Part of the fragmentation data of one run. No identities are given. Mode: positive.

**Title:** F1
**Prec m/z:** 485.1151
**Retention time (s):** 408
# Mass|I
485.111|100
483.384|14
482.818|27
482.314|43
469.330|16
467.291|8
391.269|5
385.252|6
371.224|5
309.262|6
303.967|5
277.177|7
264.189|6
239.041|6
231.167|5
183.119|5
162.137|6
127.038|5
$$$$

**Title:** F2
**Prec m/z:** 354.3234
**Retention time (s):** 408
# Mass|I
354.321|23
352.176|30
351.311|24
332.321|24
331.308|100
329.222|32
324.317|27
314.314|23
313.104|29
243.139|33
219.098|38
203.956|33
137.052|33
134.965|27
131.084|24
130.073|29
101.042|27
97.039|21
$$$$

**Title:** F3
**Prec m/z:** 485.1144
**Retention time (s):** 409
# Mass|I
485.114|100
483.367|15
483.317|8
482.819|54
482.317|35
475.530|8
470.329|12
469.324|12
442.719|10
437.308|8
420.178|9
409.197|9
279.189|8
256.983|8
239.145|8
225.046|8
182.087|8
83.022|9
$$$$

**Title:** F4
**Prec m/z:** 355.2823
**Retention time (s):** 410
# Mass|I
355.284|100
331.299|14
321.122|4
303.180|5
298.124|4
296.278|7
295.282|4
295.200|7
282.279|8
281.018|4
270.922|5
231.150|6
225.069|4
207.043|8
169.019|8
158.994|5
97.106|9
75.024|13
$$$$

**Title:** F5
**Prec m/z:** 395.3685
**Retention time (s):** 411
# Mass|I
395.369|100
393.344|7
335.151|8
253.162|10
213.160|9
199.154|15
193.201|7
179.183|7
172.119|6
159.118|26
147.120|11
145.103|9
133.100|25
112.051|6
107.080|7
91.059|12
83.073|7
81.067|16
$$$$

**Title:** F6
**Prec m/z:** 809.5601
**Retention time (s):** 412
# Mass|I
809.563|100
771.408|7
751.479|6
606.267|6
559.856|7
554.376|6
536.246|6
520.398|8
463.227|6
395.353|6
355.044|6
333.243|6
328.919|8
273.111|7
217.074|6
191.176|7
187.058|6
109.101|6
$$$$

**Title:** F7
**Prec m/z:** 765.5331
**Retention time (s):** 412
# Mass|I
765.540|100
675.133|5
670.070|7
643.012|5
615.440|5
607.351|6
578.290|6
562.407|6
463.020|6
457.218|7
425.256|5
351.199|5
343.134|5
329.039|7
309.037|5
302.945|5
237.035|11
114.007|8
$$$$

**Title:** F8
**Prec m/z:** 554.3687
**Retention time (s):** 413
# Mass|I
554.370|100
552.389|4
552.138|4
551.861|5
543.875|5
519.312|4
518.326|5
516.322|5
423.186|4
371.196|7
301.189|8
281.278|5
173.081|5
165.010|4
164.080|4
108.084|7
85.101|7
82.945|4
$$$$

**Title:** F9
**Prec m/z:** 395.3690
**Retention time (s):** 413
# Mass|I
395.371|100
379.337|10
372.064|8
275.273|8
185.193|8
159.115|31
157.100|19
147.115|11
145.100|18
144.085|10
135.115|12
133.111|13
121.121|10
114.134|8
109.093|9
107.084|29
97.099|19
81.068|9
$$$$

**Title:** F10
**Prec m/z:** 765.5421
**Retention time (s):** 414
# Mass|I
765.532|100
763.530|6
763.311|6
751.600|11
740.288|10
652.217|6
651.382|9
595.263|7
469.126|9
465.334|7
441.181|7
435.288|8
419.288|7
394.215|9
327.197|7
307.038|6
282.273|6
173.084|11
$$$$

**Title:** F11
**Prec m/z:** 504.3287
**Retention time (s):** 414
# Mass|I
504.327|100
502.365|13
501.350|48
468.318|9
465.302|6
458.260|7
452.040|6
406.918|7
391.205|8
376.195|6
348.126|7
333.042|6
269.075|9
261.133|6
239.120|7
228.122|7
177.113|17
132.996|7
$$$$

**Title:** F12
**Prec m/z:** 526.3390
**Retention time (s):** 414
# Mass|I
526.337|100
515.291|5
493.347|6
489.358|4
487.259|5
482.088|5
431.201|6
387.318|7
341.306|8
341.265|6
241.142|4
221.148|11
200.211|6
199.127|10
193.113|9
159.040|5
131.066|4
$$$$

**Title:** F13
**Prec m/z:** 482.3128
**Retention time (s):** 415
# Mass|I
482.317|100
480.216|8
479.813|7
471.820|10
443.358|6
433.670|8
417.176|9
411.659|6
251.174|8
234.910|7
191.184|8
188.103|10
166.095|12
165.062|8
158.965|8
149.133|9
133.088|7
124.081|7
$$$$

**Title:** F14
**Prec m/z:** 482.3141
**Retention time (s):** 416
# Mass|I
482.315|100
479.315|6
418.736|6
355.238|5
295.191|6
279.219|5
251.086|5
228.070|5
199.126|8
180.179|5
161.132|5
155.110|6
145.045|7
133.087|6
126.971|5
117.086|5
89.061|6
85.100|7
$$$$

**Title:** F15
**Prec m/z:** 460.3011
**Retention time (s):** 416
# Mass|I
460.301|100
458.311|5
457.344|11
457.299|8
440.337|8
416.352|5
415.361|7
351.212|5
349.134|5
243.153|8
232.128|5
177.112|7
157.889|5
156.198|5
133.089|8
117.094|5
107.098|5
89.060|5
$$$$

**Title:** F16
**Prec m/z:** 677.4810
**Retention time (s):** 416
# Mass|I
677.484|100
674.529|5
649.384|4
632.384|4
592.168|5
539.246|6
467.208|7
463.203|5
452.329|5
395.367|5
378.330|4
376.234|5
357.101|6
336.983|5
254.955|6
175.997|5
145.101|5
128.001|4
$$$$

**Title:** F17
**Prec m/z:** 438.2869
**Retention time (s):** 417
# Mass|I
438.292|100
435.764|6
433.430|6
419.253|5
417.290|6
395.033|6
391.278|11
309.128|7
300.034|11
189.090|8
155.099|8
133.084|6
99.986|8
89.056|7
$$$$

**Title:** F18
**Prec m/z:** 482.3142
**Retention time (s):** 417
# Mass|I
482.312|100
480.276|6
480.247|5
479.300|7
440.207|6
439.340|9
422.233|5
391.068|6
386.218|5
365.152|5
350.930|7
268.094|5
190.161|5
177.115|7
153.087|5
131.000|6
125.099|7
89.061|5
$$$$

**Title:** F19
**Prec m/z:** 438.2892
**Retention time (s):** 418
# Mass|I
438.289|100
401.177|3
399.154|4
394.230|4
370.258|4
352.313|4
285.280|4
271.035|3
254.144|5
253.004|3
252.065|4
177.112|4
165.017|3
149.062|4
142.098|4
111.119|5
107.086|6
87.098|5
$$$$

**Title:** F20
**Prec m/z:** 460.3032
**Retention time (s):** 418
# Mass|I
460.299|100
458.363|4
457.363|5
440.319|5
421.359|5
421.288|7
393.044|6
387.000|5
382.371|4
351.198|10
341.285|6
292.268|4
233.028|5
211.153|4
210.114|4
203.183|6
133.082|5
123.081|5
$$$$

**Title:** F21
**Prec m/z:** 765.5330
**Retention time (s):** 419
# Mass|I
765.534|100
761.622|1
761.516|1
707.227|1
643.368|1
544.923|1
439.340|1
416.279|1
395.378|1
342.824|1
286.296|1
265.195|1
211.063|1
175.138|1
171.097|1
163.114|1
119.083|1
89.064|1
$$$$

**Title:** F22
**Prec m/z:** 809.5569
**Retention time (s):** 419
# Mass|I
809.564|100
708.431|2
661.427|2
644.323|2
617.642|2
611.331|3
591.184|3
541.234|2
530.936|2
497.289|2
482.818|2
354.272|3
352.200|2
343.215|2
282.176|2
269.224|2
207.992|2
133.086|2
$$$$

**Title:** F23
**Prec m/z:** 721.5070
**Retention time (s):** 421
# Mass|I
721.507|100
719.474|1
719.417|1
718.563|1
685.356|1
672.891|1
664.436|1
629.348|1
629.039|1
602.411|1
501.372|1
490.698|1
443.282|1
430.271|1
272.977|1
253.140|1
225.088|1
135.003|1
$$$$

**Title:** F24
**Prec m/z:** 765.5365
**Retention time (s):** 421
# Mass|I
765.537|100
722.458|1
715.058|2
647.316|1
637.421|2
579.530|2
553.018|1
402.305|1
400.280|1
336.977|2
333.042|2
301.968|2
288.241|1
281.183|1
229.145|1
196.104|2
134.091|2
117.091|2
$$$$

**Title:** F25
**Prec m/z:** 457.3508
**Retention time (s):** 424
# Mass|I
457.351|100
455.385|5
455.351|16
455.274|4
439.362|11
437.349|8
436.320|4
422.342|6
421.358|9
348.028|5
265.255|5
255.111|4
241.186|4
206.154|4
168.037|5
166.087|7
164.118|4
153.091|6
$$$$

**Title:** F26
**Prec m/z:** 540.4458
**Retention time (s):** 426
# Mass|I
540.443|91
524.425|25
523.423|100
522.085|18
362.683|21
327.203|33
326.226|24
285.281|24
245.062|21
239.150|24
185.116|17
177.115|27
137.059|23
133.087|36
115.079|18
99.111|22
89.058|19
88.878|17
$$$$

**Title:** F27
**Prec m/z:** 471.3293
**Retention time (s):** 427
# Mass|I
471.330|100
468.297|6
454.336|5
437.236|6
413.281|5
351.787|7
320.011|5
310.095|12
293.277|5
291.116|5
267.125|5
244.942|6
219.130|8
209.150|8
203.105|5
188.083|6
$$$$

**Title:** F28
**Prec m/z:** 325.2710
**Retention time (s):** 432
# Mass|I
325.274|100
319.351|10
311.164|8
290.155|10
276.931|6
261.194|7
237.055|6
206.035|5
177.159|8
174.124|7
161.101|7
132.053|8
116.994|7
$$$$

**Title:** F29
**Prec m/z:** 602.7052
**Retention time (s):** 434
# Mass|I
602.713|100
601.073|15
571.357|11
523.103|8
399.201|12
384.263|10
335.221|11
273.183|13
250.140|8
236.137|9
233.173|9
232.129|9
219.125|8
215.141|25
200.118|9
175.077|8
117.091|22
115.068|12
$$$$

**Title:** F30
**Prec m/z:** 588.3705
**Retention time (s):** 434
# Mass|I
586.723|63
586.369|62
586.024|81
473.316|49
448.899|40
410.126|40
322.249|78
291.218|49
214.126|47
210.111|47
204.152|49
191.093|57
188.103|41
166.127|47
166.087|100
163.024|40
144.075|51
101.094|41
$$$$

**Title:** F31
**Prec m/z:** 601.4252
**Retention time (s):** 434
# Mass|I
599.431|41
598.368|45
593.720|45
582.414|40
563.381|100
537.239|38
451.816|60
389.254|38
353.681|55
320.179|40
305.048|40
266.052|52
239.057|47
212.134|55
179.118|72
157.101|50
133.085|86
101.092|78
$$$$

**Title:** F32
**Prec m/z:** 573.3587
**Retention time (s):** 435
# Mass|I
573.359|100
571.361|6
298.161|7
284.930|6
272.179|6
263.013|6
191.123|5
177.114|6
166.091|5
147.051|6
146.093|6
144.102|7
133.087|6
117.088|6
115.075|8
113.133|6
99.116|5
89.058|10
$$$$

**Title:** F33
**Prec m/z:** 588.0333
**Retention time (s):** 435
# Mass|I
588.028|100
586.398|10
586.354|9
586.047|10
584.873|17
540.026|9
531.327|8
519.302|9
262.195|8
235.178|11
233.179|13
186.125|10
175.131|8
166.137|9
133.083|16
124.074|10
117.090|9
80.050|8
$$$$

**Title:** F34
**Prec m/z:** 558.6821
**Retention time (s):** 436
# Mass|I
558.685|100
557.026|7
556.674|15
551.352|15
543.667|6
400.284|8
398.809|11
352.264|9
331.160|9
279.827|7
241.140|8
235.792|9
166.085|7
163.029|7
155.098|12
144.078|8
112.122|7
89.060|13
$$$$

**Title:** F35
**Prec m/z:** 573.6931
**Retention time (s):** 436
# Mass|I
573.692|100
572.053|18
571.706|10
523.428|11
508.027|9
450.275|9
413.260|12
272.177|10
272.032|10
257.821|16
243.144|15
220.178|13
189.126|15
177.111|23
167.068|13
146.093|11
127.039|10
100.994|15
$$$$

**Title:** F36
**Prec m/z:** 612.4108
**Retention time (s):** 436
# Mass|I
612.413|100
606.093|10
593.703|8
557.473|8
447.296|6
273.206|9
264.203|6
231.095|7
217.161|6
215.166|9
186.120|6
143.070|7
125.098|7
117.086|7
102.101|7
89.059|7
85.099|8
81.070|8
$$$$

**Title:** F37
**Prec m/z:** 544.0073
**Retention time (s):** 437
# Mass|I
544.006|100
542.012|6
541.366|8
540.859|4
537.011|4
523.427|4
498.419|5
495.403|4
488.909|6
481.372|4
461.939|4
448.942|6
375.215|4
232.127|4
221.139|4
177.117|6
166.085|9
89.059|9
$$$$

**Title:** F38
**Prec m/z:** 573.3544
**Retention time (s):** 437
# Mass|I
573.355|100
571.367|13
571.266|8
570.388|9
559.058|12
555.817|13
507.310|8
505.881|12
505.827|8
505.296|8
427.383|9
222.886|9
212.157|8
188.101|20
177.115|11
162.112|8
133.095|15
85.099|9
$$$$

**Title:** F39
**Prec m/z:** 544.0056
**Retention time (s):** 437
# Mass|I
544.001|100
542.351|13
541.970|8
541.169|8
541.022|8
540.851|9
537.018|7
536.675|6
410.288|7
298.171|7
294.239|6
254.146|7
188.104|8
166.094|9
133.089|12
131.070|12
117.091|7
90.065|7
$$$$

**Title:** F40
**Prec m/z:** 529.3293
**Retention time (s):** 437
# Mass|I
529.333|100
527.675|7
522.430|6
477.282|6
409.276|8
365.192|7
341.310|6
287.169|7
235.193|6
190.055|7
188.099|5
171.101|5
138.090|6
133.090|5
118.091|5
99.042|5
97.116|6
89.061|11
$$$$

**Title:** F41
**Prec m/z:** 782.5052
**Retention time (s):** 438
# Mass|I
782.499|100
780.551|20
780.220|10
779.572|12
778.468|20
765.461|12
690.763|12
581.885|10
485.344|11
483.342|10
458.314|10
426.893|9
289.168|10
282.996|12
195.093|12
146.093|12
141.952|10
89.059|12
$$$$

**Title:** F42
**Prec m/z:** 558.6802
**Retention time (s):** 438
# Mass|I
558.684|100
551.383|7
542.009|9
521.382|7
491.185|7
455.228|6
425.258|6
354.910|15
347.230|7
340.902|7
265.149|9
257.100|10
188.105|7
167.108|7
166.090|12
144.080|9
135.094|7
81.042|7
$$$$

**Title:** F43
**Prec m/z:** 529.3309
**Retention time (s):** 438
# Mass|I
529.334|100
527.679|7
523.292|6
502.744|9
463.395|6
388.286|10
355.304|7
333.262|6
325.236|6
313.300|7
300.228|6
235.792|6
188.103|12
177.112|11
168.107|8
157.082|9
133.085|7
89.060|9
$$$$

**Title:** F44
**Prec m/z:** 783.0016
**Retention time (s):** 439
# Mass|I
783.005|100
780.032|14
779.561|13
750.015|8
722.017|9
719.944|8
708.365|8
707.234|10
662.799|10
597.454|8
500.316|15
478.166|10
420.231|9
344.286|9
283.273|11
266.943|10
124.079|9
89.061|9
$$$$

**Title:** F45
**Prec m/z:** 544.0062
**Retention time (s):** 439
# Mass|I
544.006|100
537.286|24
528.417|14
524.004|11
503.328|10
503.172|14
502.189|10
485.270|11
465.258|11
459.261|11
417.074|13
344.737|16
344.252|20
271.127|13
229.082|10
210.114|19
177.115|27
166.091|18
$$$$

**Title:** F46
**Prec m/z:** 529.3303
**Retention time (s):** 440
# Mass|I
529.329|100
527.374|6
527.329|8
526.525|12
526.245|12
510.402|6
496.267|7
449.260|7
418.688|8
404.953|7
402.046|7
322.257|10
265.253|7
265.143|8
225.062|6
188.103|9
166.092|7
124.075|10
$$$$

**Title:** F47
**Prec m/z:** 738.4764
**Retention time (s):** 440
# Mass|I
738.474|100
736.501|10
735.996|8
735.517|3
735.460|7
716.950|3
713.045|3
705.970|3
494.803|4
329.845|3
252.204|3
233.177|4
177.112|4
167.109|3
144.077|3
135.004|3
133.089|3
111.121|3
$$$$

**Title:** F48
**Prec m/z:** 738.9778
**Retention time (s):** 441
# Mass|I
738.981|100
737.005|9
736.501|9
736.000|8
735.952|5
735.513|7
735.477|6
728.496|5
666.464|6
551.482|5
549.328|5
421.352|5
393.226|5
340.314|6
252.060|6
144.073|5
133.091|9
125.098|5
$$$$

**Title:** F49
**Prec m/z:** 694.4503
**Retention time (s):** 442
# Mass|I
694.449|100
692.511|4
692.472|7
691.973|11
691.912|2
691.450|2
690.869|3
683.968|4
676.294|2
661.894|3
644.301|2
620.839|2
313.314|2
265.163|2
177.109|5
133.095|4
117.086|2
79.054|2
$$$$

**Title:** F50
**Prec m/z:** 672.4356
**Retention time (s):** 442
# Mass|I
672.433|100
670.459|6
669.960|4
662.438|6
377.222|3
366.757|4
315.025|4
298.909|3
287.180|4
271.106|3
243.155|7
133.086|4
118.094|3
117.087|3
102.076|4
102.064|3
97.101|6
87.045|3
$$$$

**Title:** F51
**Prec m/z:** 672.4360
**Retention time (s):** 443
# Mass|I
672.436|100
670.437|4
669.954|8
661.441|2
653.438|2
283.177|2
265.163|3
233.169|2
225.264|2
221.135|3
219.128|2
177.115|4
175.097|2
133.086|4
103.034|2
102.071|2
99.122|2
89.058|2
$$$$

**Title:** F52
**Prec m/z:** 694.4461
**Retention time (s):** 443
# Mass|I
694.449|100
692.474|8
691.970|8
691.503|3
691.453|3
683.457|4
673.633|2
655.086|2
365.233|3
309.041|3
288.200|2
277.171|3
235.092|2
223.045|3
135.097|2
133.084|3
127.142|3
85.102|2
$$$$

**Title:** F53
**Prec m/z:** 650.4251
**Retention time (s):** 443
# Mass|I
650.420|100
648.907|3
648.441|9
647.942|5
647.468|3
639.450|3
576.145|2
535.334|2
244.167|6
243.153|3
225.066|3
221.138|3
206.135|3
186.112|3
177.106|3
161.115|3
133.087|6
89.058|6
$$$$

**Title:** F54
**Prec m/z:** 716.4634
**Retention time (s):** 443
# Mass|I
716.466|100
714.487|10
706.498|7
683.408|5
650.402|4
619.885|4
602.369|4
599.469|4
527.429|4
428.280|4
313.324|5
301.178|4
232.128|4
204.156|5
199.129|4
177.120|4
166.091|4
102.065|10
$$$$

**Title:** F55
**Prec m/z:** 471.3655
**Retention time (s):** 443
# Mass|I
471.363|100
469.349|6
469.208|4
469.016|3
468.757|3
468.393|3
422.250|5
414.307|4
389.246|4
355.239|3
335.149|4
287.054|4
245.008|5
241.170|4
149.136|6
135.115|4
123.116|4
$$$$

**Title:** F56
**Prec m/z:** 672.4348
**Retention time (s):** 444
# Mass|I
672.437|100
670.432|3
669.961|4
669.393|2
421.233|3
377.215|3
298.162|2
265.333|3
257.186|3
243.155|2
221.149|2
208.139|2
199.094|2
161.123|2
133.085|4
101.094|2
89.058|6
85.103|2
$$$$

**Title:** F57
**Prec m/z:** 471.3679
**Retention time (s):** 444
# Mass|I
471.364|100
469.766|5
469.343|8
469.291|7
453.332|10
439.348|6
359.204|4
335.056|5
260.963|5
229.125|8
213.162|7
211.143|7
208.147|6
137.133|5
135.108|4
$$$$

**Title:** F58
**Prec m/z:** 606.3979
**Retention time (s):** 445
# Mass|I
606.393|100
604.425|5
603.911|4
603.431|3
595.403|4
538.589|3
441.376|3
366.276|3
289.738|4
265.161|3
247.936|3
243.155|4
233.003|3
177.114|5
169.209|3
133.085|13
111.121|3
89.061|5
$$$$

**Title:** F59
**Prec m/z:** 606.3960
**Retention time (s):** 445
# Mass|I
606.394|100
603.915|6
603.439|4
595.388|2
581.275|2
411.363|1
281.188|1
221.140|2
210.117|2
199.121|2
190.124|2
177.113|5
133.085|6
124.080|2
119.084|2
102.071|2
89.060|6
80.952|1
$$$$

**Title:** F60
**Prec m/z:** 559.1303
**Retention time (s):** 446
# Mass|I
559.133|100
557.370|5
520.998|5
431.322|4
373.100|12
371.248|4
371.097|4
357.078|8
334.970|5
309.189|5
299.063|4
288.007|5
287.180|6
239.157|7
229.039|6
223.092|5
223.058|6
93.070|5
$$$$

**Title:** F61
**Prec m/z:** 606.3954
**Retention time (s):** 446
# Mass|I
606.398|100
604.435|4
603.913|6
596.388|1
595.399|2
483.307|1
289.245|1
232.131|2
221.136|2
199.128|2
177.113|3
168.104|1
166.091|1
155.114|1
133.088|4
124.079|2
117.092|2
113.131|2
$$$$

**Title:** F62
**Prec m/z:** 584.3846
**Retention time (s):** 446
# Mass|I
584.380|100
582.402|4
558.024|2
527.230|3
428.791|2
366.760|4
344.761|3
283.190|2
262.109|2
199.124|4
185.105|3
147.096|2
133.082|6
91.064|3
90.063|3
89.058|7
87.040|3
85.097|2
$$$$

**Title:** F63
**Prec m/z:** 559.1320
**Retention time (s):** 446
# Mass|I
559.133|100
557.399|12
552.368|8
551.900|11
540.885|8
539.401|9
519.246|10
463.168|10
373.104|16
371.245|7
366.270|9
357.071|8
300.063|8
243.153|8
225.048|13
223.061|12
174.014|8
133.087|7
$$$$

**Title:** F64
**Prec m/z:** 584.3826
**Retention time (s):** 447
# Mass|I
584.384|100
582.382|1
581.911|2
581.379|2
573.898|4
573.394|3
313.309|2
288.988|1
265.170|2
243.153|1
221.155|2
199.128|4
188.104|2
177.110|2
155.097|1
133.085|4
117.091|2
89.060|2
$$$$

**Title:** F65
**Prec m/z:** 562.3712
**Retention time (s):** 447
# Mass|I
562.368|100
560.405|2
560.130|12
559.431|3
559.135|19
551.038|2
507.354|2
427.178|2
340.407|3
322.741|2
305.202|2
298.167|2
254.149|2
210.113|2
177.111|5
155.097|2
141.168|3
89.056|4
$$$$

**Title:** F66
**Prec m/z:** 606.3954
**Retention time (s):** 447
# Mass|I
606.396|100
604.866|2
604.394|3
595.361|2
525.277|4
503.298|2
351.197|2
331.122|2
309.281|3
309.191|3
225.149|2
199.141|3
190.127|2
177.118|5
134.030|2
133.087|6
89.059|3
89.049|3
$$$$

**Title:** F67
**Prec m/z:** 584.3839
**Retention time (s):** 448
# Mass|I
584.382|100
582.396|2
581.895|4
477.358|2
461.294|2
428.762|2
425.243|2
221.147|2
210.117|3
179.094|2
178.118|2
177.112|4
155.102|2
133.084|7
113.139|2
107.071|3
91.073|2
87.046|2
$$$$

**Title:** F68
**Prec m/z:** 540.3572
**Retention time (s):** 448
# Mass|I
540.355|100
537.867|3
535.721|4
507.335|4
501.355|3
481.259|3
479.234|3
444.315|3
417.753|5
417.261|5
335.269|3
333.176|3
276.166|3
225.077|3
168.105|3
134.093|4
133.084|4
89.060|5
$$$$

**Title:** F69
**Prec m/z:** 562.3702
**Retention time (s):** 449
# Mass|I
562.369|100
560.406|3
560.145|3
559.894|5
559.143|3
552.372|2
551.386|2
481.284|2
451.281|2
422.891|2
322.231|2
262.251|2
254.139|2
229.074|2
199.126|3
195.002|2
177.117|5
155.182|2
$$$$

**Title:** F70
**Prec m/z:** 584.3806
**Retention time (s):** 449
# Mass|I
584.382|100
582.397|4
581.384|2
573.397|2
511.864|2
483.392|2
468.341|2
423.669|2
416.288|2
353.211|2
229.149|2
221.138|3
199.122|2
167.180|2
129.071|2
122.055|2
102.070|2
90.057|2
$$$$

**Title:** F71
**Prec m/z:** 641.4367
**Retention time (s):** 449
# Mass|I
641.434|100
639.433|8
639.247|5
607.417|11
584.381|10
563.384|10
541.383|9
518.852|5
469.199|6
448.369|5
273.188|5
231.173|6
231.058|5
184.075|5
175.140|5
133.086|5
117.092|12
115.075|10
$$$$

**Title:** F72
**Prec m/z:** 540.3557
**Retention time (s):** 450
# Mass|I
540.355|100
538.389|2
537.916|1
537.427|2
529.376|2
482.355|1
406.245|2
313.317|2
309.191|2
267.179|1
254.148|2
253.129|1
183.102|1
164.105|2
155.076|1
133.088|2
99.119|1
89.059|1
$$$$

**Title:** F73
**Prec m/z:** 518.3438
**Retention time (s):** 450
# Mass|I
518.342|100
515.393|10
514.298|3
478.337|3
396.739|3
395.219|4
374.236|3
359.040|3
322.743|4
300.911|3
266.872|3
221.141|4
215.110|3
173.080|3
172.984|3
156.944|3
133.088|7
87.080|3
$$$$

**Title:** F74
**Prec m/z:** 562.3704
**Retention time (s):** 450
# Mass|I
562.369|100
560.355|3
559.890|3
559.405|3
559.340|2
559.140|2
551.886|2
518.758|3
447.060|3
321.164|2
274.966|2
223.102|2
221.146|2
188.097|3
177.110|2
157.027|2
144.078|3
89.062|3
$$$$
